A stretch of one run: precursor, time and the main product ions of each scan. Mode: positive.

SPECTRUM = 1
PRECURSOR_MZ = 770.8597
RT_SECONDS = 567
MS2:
(184.0723,65)
(226.9518,100)
(243.9345,16)
(294.9398,28)
(354.8898,20)
(362.9289,45)
(384.2130,18)
(430.9072,32)
(432.9135,17)
(499.9282,16)
(502.8828,17)
(507.8891,17)
(557.8867,16)
(620.3459,17)

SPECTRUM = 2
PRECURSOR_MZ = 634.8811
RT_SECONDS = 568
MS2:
(158.9656,34)
(165.9270,15)
(207.0977,15)
(226.9523,100)
(227.9552,18)
(264.1264,16)
(319.1963,16)
(363.9304,15)
(388.9832,15)
(410.8545,23)
(430.8996,14)
(572.4637,16)
(582.8719,14)
(623.3787,16)

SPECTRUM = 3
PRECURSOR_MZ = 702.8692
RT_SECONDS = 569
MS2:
(158.9586,14)
(200.9483,19)
(217.9349,16)
(226.9526,100)
(228.9620,17)
(260.9266,16)
(294.9386,29)
(335.1259,15)
(337.1180,18)
(362.9300,32)
(367.1974,20)
(378.9054,15)
(415.1642,14)
(514.8811,16)

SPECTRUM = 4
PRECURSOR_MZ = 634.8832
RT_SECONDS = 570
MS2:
(105.0694,14)
(158.9650,11)
(175.1436,11)
(226.9513,100)
(227.9450,12)
(260.9553,12)
(275.1604,11)
(293.1291,12)
(294.9433,21)
(305.1481,13)
(359.1493,11)
(433.3589,11)
(438.8239,13)
(497.3885,11)

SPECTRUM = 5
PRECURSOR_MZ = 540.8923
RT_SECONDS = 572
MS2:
(158.9628,15)
(173.0800,15)
(200.9502,100)
(239.0938,18)
(252.8745,16)
(320.8687,14)
(399.2542,15)
(404.1403,13)
(455.4384,18)
(461.4251,13)
(465.9204,17)
(538.4053,17)
(538.6086,17)
(539.3201,17)

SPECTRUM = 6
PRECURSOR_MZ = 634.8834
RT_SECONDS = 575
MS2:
(158.9649,21)
(226.9525,100)
(228.9569,11)
(239.9692,10)
(292.1604,10)
(294.9430,12)
(427.3131,11)
(430.9286,14)
(434.9038,10)
(445.3456,12)
(457.3827,10)
(531.4979,11)
(615.4638,11)
(631.4393,11)

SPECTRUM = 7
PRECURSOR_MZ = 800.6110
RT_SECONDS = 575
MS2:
(104.1052,36)
(184.0681,74)
(200.9549,48)
(226.9565,51)
(239.9600,49)
(243.9418,49)
(265.9668,35)
(270.9852,46)
(319.2141,38)
(352.9251,43)
(420.8901,47)
(441.2984,100)
(472.9426,38)
(668.7875,38)

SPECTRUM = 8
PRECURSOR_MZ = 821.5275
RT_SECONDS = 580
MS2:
(158.9594,18)
(184.0756,17)
(191.0009,19)
(226.9551,33)
(294.9389,18)
(352.8910,18)
(362.9362,18)
(378.9220,17)
(483.1663,18)
(600.5404,20)
(630.4637,17)
(763.5143,20)
(809.7525,17)
(821.5197,100)

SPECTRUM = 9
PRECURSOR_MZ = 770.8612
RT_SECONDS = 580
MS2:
(162.1062,16)
(184.0736,33)
(226.9523,100)
(228.9522,16)
(294.9398,28)
(359.8601,17)
(362.9236,42)
(366.8744,16)
(378.9297,20)
(413.2576,19)
(430.9111,31)
(498.9058,41)
(540.8935,17)
(634.8938,16)

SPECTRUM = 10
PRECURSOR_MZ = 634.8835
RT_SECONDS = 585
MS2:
(90.9744,17)
(123.0366,15)
(166.0853,14)
(226.8776,13)
(226.9497,100)
(227.9552,20)
(287.1971,13)
(294.8699,12)
(294.9356,15)
(431.8529,12)
(435.3090,15)
(451.2430,13)
(479.2536,13)
(631.4070,13)

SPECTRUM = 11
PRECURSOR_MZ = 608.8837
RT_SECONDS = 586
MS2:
(114.0654,10)
(199.9348,13)
(200.9534,100)
(226.9526,12)
(265.9559,11)
(321.8683,11)
(336.9312,27)
(347.9997,12)
(351.1811,12)
(381.3054,11)
(438.8594,12)
(529.4991,11)
(606.4207,12)
(606.4663,11)

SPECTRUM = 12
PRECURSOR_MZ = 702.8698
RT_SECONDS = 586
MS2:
(120.0095,10)
(158.9629,27)
(203.9962,9)
(226.9507,100)
(227.9521,9)
(242.1196,8)
(270.9818,7)
(294.9440,13)
(297.0620,8)
(362.9271,17)
(409.0410,7)
(430.9077,10)
(499.3456,7)
(659.8159,9)

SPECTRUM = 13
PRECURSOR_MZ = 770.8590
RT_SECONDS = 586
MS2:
(158.9693,12)
(184.0750,12)
(226.9539,100)
(270.9765,14)
(294.9412,20)
(307.1518,15)
(362.9301,42)
(378.9145,12)
(426.8687,12)
(430.9157,21)
(478.8456,12)
(498.9107,19)
(587.8890,13)
(699.4814,14)

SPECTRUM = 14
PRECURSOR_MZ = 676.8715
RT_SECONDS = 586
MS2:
(135.0050,23)
(158.9745,14)
(200.9515,100)
(226.9554,18)
(233.1769,17)
(233.9150,15)
(336.9263,27)
(352.2859,14)
(404.9125,25)
(455.3375,17)
(471.3197,15)
(518.8101,18)
(544.8817,14)
(640.9361,15)

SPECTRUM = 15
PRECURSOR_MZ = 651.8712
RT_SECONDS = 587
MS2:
(107.9639,30)
(109.1001,19)
(123.0459,19)
(136.1111,20)
(158.9637,36)
(226.9518,100)
(243.9473,36)
(244.9395,19)
(320.8623,19)
(379.9108,19)
(524.8246,21)
(622.8419,29)
(648.5818,20)
(649.3930,19)

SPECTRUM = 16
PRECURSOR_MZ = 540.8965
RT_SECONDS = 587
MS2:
(121.0585,13)
(158.9655,19)
(181.0861,17)
(184.8847,12)
(200.9531,100)
(202.8640,15)
(205.0496,19)
(226.9690,18)
(284.2920,17)
(372.1240,13)
(444.8214,13)
(465.2010,12)
(499.3377,21)
(509.3445,13)

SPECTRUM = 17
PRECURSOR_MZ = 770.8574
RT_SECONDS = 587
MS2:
(160.9709,16)
(184.0755,27)
(226.9530,100)
(227.0070,18)
(227.9657,18)
(294.9419,26)
(336.9336,16)
(362.9290,42)
(363.9448,29)
(424.9351,16)
(430.9124,45)
(455.1685,18)
(495.9060,21)
(711.5350,16)

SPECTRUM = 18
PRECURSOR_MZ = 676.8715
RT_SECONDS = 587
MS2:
(135.0015,16)
(176.9801,14)
(200.9541,100)
(223.0930,12)
(226.9539,61)
(251.1964,13)
(270.9748,25)
(309.1297,13)
(336.9271,34)
(337.9294,12)
(421.8965,14)
(442.3191,13)
(650.8862,13)
(673.5060,13)

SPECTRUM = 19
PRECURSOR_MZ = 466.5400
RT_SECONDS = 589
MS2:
(123.9461,100)
(129.9870,50)
(137.0555,60)
(196.1039,58)
(197.0749,48)
(243.0248,53)
(243.2886,47)
(245.1484,61)
(275.1619,48)
(335.1965,60)
(353.0972,50)
(403.2898,49)
(405.2385,87)
(464.4324,68)

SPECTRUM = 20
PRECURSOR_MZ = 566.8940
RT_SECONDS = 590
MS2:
(124.0501,9)
(158.9652,75)
(226.9518,100)
(227.9529,20)
(228.9616,11)
(294.9472,11)
(296.8699,10)
(335.1088,10)
(336.9219,10)
(349.0399,11)
(362.2465,12)
(429.2609,9)
(456.8463,11)
(497.3901,24)

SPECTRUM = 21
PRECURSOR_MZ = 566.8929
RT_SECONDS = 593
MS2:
(132.1009,11)
(158.9635,67)
(160.9704,10)
(194.0133,10)
(216.9229,10)
(226.9527,100)
(227.9547,10)
(252.8763,11)
(263.1242,10)
(294.9405,14)
(362.9243,11)
(418.2525,11)
(466.2688,11)
(479.3458,9)

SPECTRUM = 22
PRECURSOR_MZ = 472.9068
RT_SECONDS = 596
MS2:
(135.0072,29)
(158.9638,14)
(181.0910,14)
(200.9517,100)
(209.0812,17)
(226.9459,19)
(249.1465,20)
(269.9571,15)
(270.9824,18)
(271.9817,15)
(359.1016,14)
(424.8108,13)
(471.3291,22)
(471.3728,14)

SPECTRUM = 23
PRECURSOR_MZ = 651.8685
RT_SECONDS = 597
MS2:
(158.9688,19)
(184.8925,17)
(200.9559,29)
(207.1750,20)
(216.9214,19)
(226.9516,100)
(232.9065,17)
(235.1427,18)
(280.8991,18)
(309.9835,17)
(327.2175,25)
(352.9212,20)
(584.4560,20)
(649.4304,17)

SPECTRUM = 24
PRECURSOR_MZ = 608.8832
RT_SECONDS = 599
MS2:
(135.0017,26)
(200.9526,100)
(201.9538,20)
(265.9597,11)
(266.9668,10)
(323.1545,10)
(334.3255,14)
(336.8337,10)
(336.9286,15)
(337.8520,11)
(382.9068,11)
(393.3040,11)
(587.1162,10)
(606.8379,11)

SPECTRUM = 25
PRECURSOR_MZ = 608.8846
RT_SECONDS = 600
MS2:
(123.1165,12)
(132.9878,15)
(135.0044,14)
(200.9523,100)
(202.9628,16)
(226.9506,28)
(308.1397,12)
(334.8175,12)
(335.2218,14)
(336.9265,13)
(350.2196,15)
(351.2669,13)
(378.9339,18)
(464.5179,12)

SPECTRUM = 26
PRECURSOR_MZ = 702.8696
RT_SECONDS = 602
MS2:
(158.9633,45)
(201.0815,11)
(207.1002,13)
(226.9518,100)
(227.9543,11)
(294.9384,18)
(300.0499,11)
(301.9039,12)
(310.9369,12)
(339.0179,13)
(362.9237,17)
(423.9415,12)
(428.8523,11)
(537.3121,12)

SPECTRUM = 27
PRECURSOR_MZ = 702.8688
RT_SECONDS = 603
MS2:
(144.9406,9)
(158.9610,21)
(207.0976,11)
(226.9517,100)
(227.9597,9)
(228.9590,9)
(235.1685,10)
(243.9480,11)
(294.9418,26)
(362.9330,16)
(363.2509,11)
(410.2896,9)
(462.8667,10)
(560.9652,9)

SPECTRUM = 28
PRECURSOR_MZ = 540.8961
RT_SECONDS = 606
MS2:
(107.9657,19)
(134.9998,18)
(158.9697,15)
(198.9956,17)
(200.9521,100)
(200.9755,14)
(200.9967,18)
(267.0675,15)
(268.9637,19)
(270.9943,19)
(280.9019,17)
(469.3549,19)
(485.4694,14)
(539.2925,20)

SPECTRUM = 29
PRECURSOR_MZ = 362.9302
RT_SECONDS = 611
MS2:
(90.9777,98)
(102.9506,39)
(123.0787,53)
(150.1056,39)
(158.9656,100)
(179.1465,44)
(198.1822,45)
(220.1649,50)
(226.9479,87)
(230.0554,67)
(242.0571,41)
(305.2045,41)
(337.1623,38)
(344.1411,36)

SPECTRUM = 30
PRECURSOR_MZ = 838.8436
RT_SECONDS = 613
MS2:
(200.9487,18)
(226.9522,100)
(294.9429,25)
(362.9290,68)
(420.9020,26)
(430.9153,80)
(431.9071,19)
(432.9376,19)
(463.9509,18)
(497.9980,18)
(498.9058,26)
(499.4869,19)
(562.4876,19)
(566.9141,26)

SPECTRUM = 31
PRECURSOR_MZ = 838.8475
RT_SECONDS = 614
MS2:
(158.9654,34)
(226.9521,100)
(294.9423,30)
(362.9251,40)
(362.9695,17)
(430.9130,57)
(434.1230,20)
(466.2045,20)
(498.9052,41)
(499.8298,17)
(502.8421,17)
(563.3380,17)
(566.8909,26)
(836.5358,18)

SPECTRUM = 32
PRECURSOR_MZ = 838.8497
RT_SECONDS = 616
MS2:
(226.9506,100)
(228.9527,20)
(294.9412,22)
(295.9332,17)
(362.9252,40)
(363.9417,18)
(393.2838,17)
(429.3043,16)
(430.9122,65)
(439.9044,17)
(498.8905,23)
(499.9095,17)
(568.8524,18)
(648.7663,15)

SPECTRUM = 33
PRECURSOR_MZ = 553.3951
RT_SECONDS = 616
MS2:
(170.1622,16)
(179.0713,14)
(216.9182,27)
(230.1528,14)
(263.1961,16)
(284.9011,15)
(313.1817,100)
(316.1866,14)
(385.1988,15)
(437.7948,14)
(550.6210,24)
(551.3461,35)
(551.6201,19)
(553.3981,22)

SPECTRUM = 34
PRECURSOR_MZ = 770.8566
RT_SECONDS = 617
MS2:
(158.9643,30)
(184.0666,16)
(226.9499,100)
(227.9579,17)
(232.8896,16)
(261.1121,18)
(294.9348,37)
(345.0297,17)
(352.8887,16)
(362.8387,16)
(362.9218,30)
(365.8816,19)
(430.8302,16)
(430.9096,23)

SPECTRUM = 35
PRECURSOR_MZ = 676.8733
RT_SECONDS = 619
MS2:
(132.9942,11)
(158.9627,12)
(200.9504,100)
(201.9555,10)
(226.9523,18)
(265.9557,11)
(268.9336,11)
(276.8700,14)
(280.8914,13)
(308.1455,15)
(320.8682,10)
(336.9243,46)
(404.9089,10)
(409.8852,10)

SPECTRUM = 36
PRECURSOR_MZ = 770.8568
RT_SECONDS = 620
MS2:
(184.0775,15)
(200.9482,22)
(226.9533,100)
(228.9477,14)
(242.9347,13)
(246.1526,13)
(294.9437,48)
(362.9251,65)
(394.8731,13)
(431.9163,14)
(431.9535,14)
(498.9154,17)
(522.5156,17)
(566.8964,14)

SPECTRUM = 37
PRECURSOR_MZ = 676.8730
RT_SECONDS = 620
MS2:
(106.9530,17)
(158.9636,14)
(159.9622,17)
(200.9535,100)
(216.9320,15)
(226.9502,16)
(231.9174,14)
(265.9592,19)
(270.9717,14)
(317.9174,15)
(336.9279,50)
(393.3010,15)
(404.9058,25)
(616.5698,14)

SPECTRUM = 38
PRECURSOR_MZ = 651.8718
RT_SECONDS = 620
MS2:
(107.9701,22)
(118.9761,20)
(158.9645,19)
(174.9560,20)
(226.9533,100)
(243.9416,49)
(252.8704,20)
(335.8634,19)
(359.8830,19)
(409.2463,19)
(419.2143,19)
(507.8669,20)
(515.7277,20)
(649.4279,22)

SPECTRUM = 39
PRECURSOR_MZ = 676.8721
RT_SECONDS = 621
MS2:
(158.9680,40)
(200.9510,100)
(226.9545,38)
(265.9618,19)
(267.1554,16)
(307.9016,15)
(336.9261,36)
(362.0944,14)
(378.9156,18)
(404.9196,23)
(421.7927,16)
(489.3756,14)
(546.8336,16)
(559.2593,16)

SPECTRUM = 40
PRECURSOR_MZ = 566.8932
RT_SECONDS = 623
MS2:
(90.9769,13)
(158.8111,12)
(158.9634,88)
(184.9001,13)
(216.9315,10)
(226.9513,100)
(253.0818,13)
(278.9439,11)
(282.2810,11)
(302.8968,11)
(311.1471,10)
(430.8984,11)
(446.9079,12)
(528.4404,12)

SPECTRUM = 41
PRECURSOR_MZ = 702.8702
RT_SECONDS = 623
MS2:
(135.1004,13)
(158.9646,32)
(226.9519,100)
(227.9529,12)
(243.9380,11)
(294.9383,32)
(296.9413,11)
(362.9265,26)
(371.1325,13)
(430.9158,13)
(447.3582,12)
(505.0396,12)
(564.8215,12)
(617.4334,13)

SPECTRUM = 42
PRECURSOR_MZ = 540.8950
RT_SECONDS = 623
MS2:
(123.0433,15)
(124.0720,12)
(129.9866,10)
(158.9615,15)
(185.8864,10)
(200.9507,100)
(226.9551,14)
(268.9331,12)
(291.2316,11)
(323.1184,13)
(325.1643,10)
(414.2649,13)
(423.2528,13)
(497.3496,10)

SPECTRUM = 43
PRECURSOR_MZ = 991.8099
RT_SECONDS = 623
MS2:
(158.9630,24)
(226.9505,100)
(277.9642,14)
(294.9353,15)
(362.9236,14)
(379.9145,17)
(437.8375,16)
(446.8935,15)
(447.9049,20)
(514.8724,20)
(515.8920,17)
(620.0819,14)
(706.2966,16)
(909.7929,14)

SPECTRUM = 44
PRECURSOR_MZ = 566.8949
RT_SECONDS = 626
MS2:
(90.9766,9)
(158.9631,66)
(225.8775,13)
(226.9522,100)
(227.9550,11)
(250.8837,9)
(294.9391,26)
(318.8157,9)
(330.1254,11)
(360.3437,8)
(362.9244,8)
(458.8391,8)
(522.3745,9)
(565.3810,9)

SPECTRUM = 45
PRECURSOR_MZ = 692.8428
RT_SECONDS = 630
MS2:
(129.9817,18)
(150.9306,15)
(158.9587,17)
(200.9512,26)
(216.9167,26)
(226.9503,100)
(247.1735,14)
(285.9242,25)
(336.9268,30)
(352.9003,23)
(420.8897,15)
(430.9222,21)
(689.5133,21)
(689.5656,15)

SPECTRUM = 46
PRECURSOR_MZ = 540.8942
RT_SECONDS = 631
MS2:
(107.9618,12)
(129.9846,13)
(135.0035,12)
(158.9644,29)
(184.8936,12)
(197.9753,11)
(200.9531,100)
(216.9114,12)
(265.9568,14)
(267.0549,12)
(294.9527,14)
(309.1395,15)
(389.2027,12)
(474.2750,13)

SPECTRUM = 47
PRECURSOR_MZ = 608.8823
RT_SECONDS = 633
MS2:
(129.9927,13)
(135.0038,12)
(165.0875,9)
(200.9528,100)
(226.9519,14)
(243.9352,10)
(268.8637,10)
(270.9769,20)
(327.2435,8)
(365.2269,11)
(393.3254,9)
(444.8174,9)
(445.7707,10)
(606.8788,9)

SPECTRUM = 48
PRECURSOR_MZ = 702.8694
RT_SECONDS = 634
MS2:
(158.1853,8)
(214.7657,6)
(226.9509,100)
(294.9388,11)
(296.9435,6)
(298.0235,7)
(362.9260,18)
(399.2595,7)
(421.8593,6)
(430.9094,11)
(479.1075,6)
(487.4286,7)
(498.8183,6)
(498.9005,12)

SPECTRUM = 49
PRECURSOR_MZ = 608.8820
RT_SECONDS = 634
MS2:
(137.0556,13)
(147.9972,14)
(163.0734,12)
(175.9383,14)
(195.0991,12)
(200.9536,100)
(227.0668,12)
(271.9658,11)
(291.2224,13)
(336.9233,15)
(362.9252,13)
(371.1721,12)
(446.9053,13)
(540.3484,12)

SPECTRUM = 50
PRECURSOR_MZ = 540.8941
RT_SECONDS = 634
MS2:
(107.9661,13)
(135.0016,32)
(158.9667,16)
(179.0990,14)
(200.9530,100)
(226.9501,14)
(232.1268,20)
(249.0778,13)
(265.9604,15)
(295.0865,17)
(310.9551,14)
(336.9296,12)
(372.1697,16)
(539.3080,19)

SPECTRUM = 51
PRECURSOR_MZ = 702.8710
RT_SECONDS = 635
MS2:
(119.0824,11)
(158.9634,30)
(226.9517,100)
(227.9499,25)
(294.9391,19)
(301.2129,10)
(312.9582,10)
(317.0945,9)
(345.2132,10)
(362.9218,21)
(363.3759,11)
(374.3068,11)
(430.9125,25)
(568.3944,12)

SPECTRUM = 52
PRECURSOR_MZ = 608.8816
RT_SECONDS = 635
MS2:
(135.0050,20)
(155.1039,11)
(159.9697,12)
(200.9519,100)
(226.9499,23)
(233.1038,11)
(277.9647,14)
(283.2695,11)
(336.9252,25)
(337.8612,12)
(343.1125,11)
(605.3539,12)
(606.4072,12)
(606.8973,13)

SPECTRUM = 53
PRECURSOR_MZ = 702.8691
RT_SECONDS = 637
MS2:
(158.9650,17)
(226.9526,100)
(284.9131,9)
(294.9346,10)
(297.2341,9)
(359.1968,8)
(362.9279,16)
(389.3096,7)
(391.3502,8)
(413.2425,7)
(437.8601,6)
(499.2442,8)
(583.3148,8)
(592.5169,8)

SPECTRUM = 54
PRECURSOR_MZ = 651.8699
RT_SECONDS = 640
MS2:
(97.1034,21)
(158.9637,44)
(159.9671,18)
(175.9512,20)
(226.9528,100)
(243.9436,32)
(244.9425,21)
(262.8824,19)
(267.9695,17)
(327.9304,23)
(510.1204,19)
(513.4882,18)
(515.7635,34)
(550.4421,20)

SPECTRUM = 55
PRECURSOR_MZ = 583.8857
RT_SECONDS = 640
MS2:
(106.9509,19)
(107.9597,17)
(158.9650,40)
(173.0776,18)
(174.9442,18)
(177.0908,17)
(200.9631,19)
(216.9202,17)
(226.9527,100)
(242.9283,17)
(243.9407,41)
(299.3211,17)
(310.9090,18)
(369.2225,19)

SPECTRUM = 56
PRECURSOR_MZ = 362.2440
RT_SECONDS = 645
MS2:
(90.9770,6)
(119.0895,7)
(137.1329,9)
(150.1334,10)
(158.9667,13)
(226.9505,16)
(230.0683,10)
(231.0630,7)
(232.0595,9)
(240.0587,11)
(293.2134,9)
(329.1909,7)
(344.2393,5)
(362.2419,100)

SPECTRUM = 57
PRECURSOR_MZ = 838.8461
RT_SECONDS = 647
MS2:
(132.9886,19)
(172.9845,17)
(226.9540,100)
(228.9597,20)
(294.9403,56)
(362.9309,75)
(399.9975,16)
(430.9155,68)
(431.9205,31)
(434.8314,17)
(457.3383,18)
(498.9013,24)
(566.8942,40)
(683.8259,16)

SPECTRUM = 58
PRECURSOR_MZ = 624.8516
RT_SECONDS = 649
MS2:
(158.9659,37)
(196.0766,16)
(200.9544,56)
(216.9256,100)
(226.9526,91)
(230.9313,16)
(251.1571,16)
(270.9780,17)
(286.9124,19)
(295.0086,16)
(345.8954,16)
(371.2613,18)
(476.0990,16)
(616.8043,16)

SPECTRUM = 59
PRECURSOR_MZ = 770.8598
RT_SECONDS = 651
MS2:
(158.9627,22)
(161.0184,8)
(226.9518,100)
(243.9435,9)
(270.9781,8)
(280.8920,8)
(285.1003,8)
(294.9397,50)
(311.9272,9)
(362.9266,31)
(430.9140,13)
(431.9322,19)
(634.8516,10)
(709.8083,8)

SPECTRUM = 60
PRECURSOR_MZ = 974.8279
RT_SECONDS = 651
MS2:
(158.9628,31)
(226.9514,100)
(294.9456,26)
(361.1673,19)
(362.9283,35)
(393.2094,21)
(430.9177,100)
(498.8997,45)
(545.9127,18)
(566.8892,41)
(574.8602,21)
(614.8032,19)
(634.8743,20)
(703.0588,18)

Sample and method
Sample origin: Acropora yongei
Acquired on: maXis
Method: C18 UPLC, positive ESI, maXis Q-TOF
Material: coral tissue extract
Extract: 70% methanol
Project: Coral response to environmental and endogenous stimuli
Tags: coral, bleaching, growth, ontogeny
MassIVE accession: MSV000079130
